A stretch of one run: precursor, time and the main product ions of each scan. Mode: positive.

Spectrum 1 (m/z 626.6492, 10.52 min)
[190.9039, 6] / [309.9525, 4] / [331.9556, 5] / [355.0716, 5] / [394.9713, 5] / [415.9740, 5] / [455.9924, 5] / [456.9793, 4] / [457.9904, 4] / [476.9954, 5] / [479.0041, 8] / [541.0087, 20] / [542.0078, 5] / [559.0263, 3] / [622.0303, 5] / [623.0318, 100] / [624.0322, 71] / [625.0367, 9].

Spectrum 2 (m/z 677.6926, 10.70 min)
[138.1305, 16] / [139.1149, 5] / [166.1217, 30] / [184.1335, 33] / [242.2847, 32] / [243.2844, 8] / [268.3029, 7] / [270.3164, 25] / [271.3216, 5] / [341.1582, 7] / [380.3925, 12] / [407.3992, 12] / [408.3883, 17] / [409.3910, 10] / [435.4300, 10] / [436.4161, 20] / [437.4179, 5] / [677.6897, 100].

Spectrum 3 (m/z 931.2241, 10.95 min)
[286.0108, 9] / [299.0655, 17] / [300.0619, 14] / [301.0604, 9] / [355.0701, 35] / [356.0669, 32] / [357.0686, 40] / [358.0655, 27] / [359.0288, 14] / [360.0309, 9] / [361.0260, 10] / [371.1036, 12] / [372.1034, 12] / [373.0988, 12] / [430.0853, 9] / [432.0870, 9] / [929.2260, 100] / [931.2209, 69].

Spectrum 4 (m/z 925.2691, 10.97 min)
[223.0636, 20] / [267.0013, 12] / [281.0528, 14] / [285.0098, 15] / [299.0620, 26] / [300.0653, 10] / [341.0176, 16] / [355.0706, 100] / [356.0714, 35] / [357.0690, 13] / [359.0305, 35] / [371.1004, 41] / [372.1011, 20] / [373.0953, 11] / [429.0897, 34] / [430.0902, 11] / [445.1191, 12] / [922.0110, 32].

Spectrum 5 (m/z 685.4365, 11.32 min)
[685.4362, 100].

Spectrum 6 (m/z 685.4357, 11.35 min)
[684.4659, 1] / [685.2815, 1] / [685.4365, 100].

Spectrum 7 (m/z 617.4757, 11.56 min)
[351.9535, 3] / [393.9719, 2] / [456.0146, 2] / [475.9971, 4] / [477.9903, 9] / [540.0110, 19] / [558.0148, 9] / [559.4327, 3] / [559.5175, 100] / [560.5189, 43] / [561.5273, 6] / [615.4124, 2] / [615.5807, 10].

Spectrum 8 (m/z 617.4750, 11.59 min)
[289.9458, 2] / [309.9536, 2] / [331.9601, 2] / [393.9708, 5] / [413.9861, 3] / [415.9673, 2] / [455.9828, 3] / [475.9888, 2] / [477.9878, 5] / [540.0046, 13] / [558.0139, 5] / [559.5172, 100] / [560.5179, 39] / [561.5303, 7] / [615.5753, 7].

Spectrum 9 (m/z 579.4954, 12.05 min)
[90.9772, 5] / [107.9671, 5] / [158.9629, 7] / [216.9240, 8] / [577.3962, 6] / [579.4991, 100].

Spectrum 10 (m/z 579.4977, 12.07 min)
[90.9767, 6] / [216.9248, 5] / [242.9374, 5] / [576.4242, 4] / [577.3826, 8] / [579.4944, 100].

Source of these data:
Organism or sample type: Acinonyx jubatus
Mass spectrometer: maXis
Method: C18 UHPLC, maXis Q-TOF, positive mode
Extract: 50% methanol
Material: feces
Treatment: diet transition phase 2
Title: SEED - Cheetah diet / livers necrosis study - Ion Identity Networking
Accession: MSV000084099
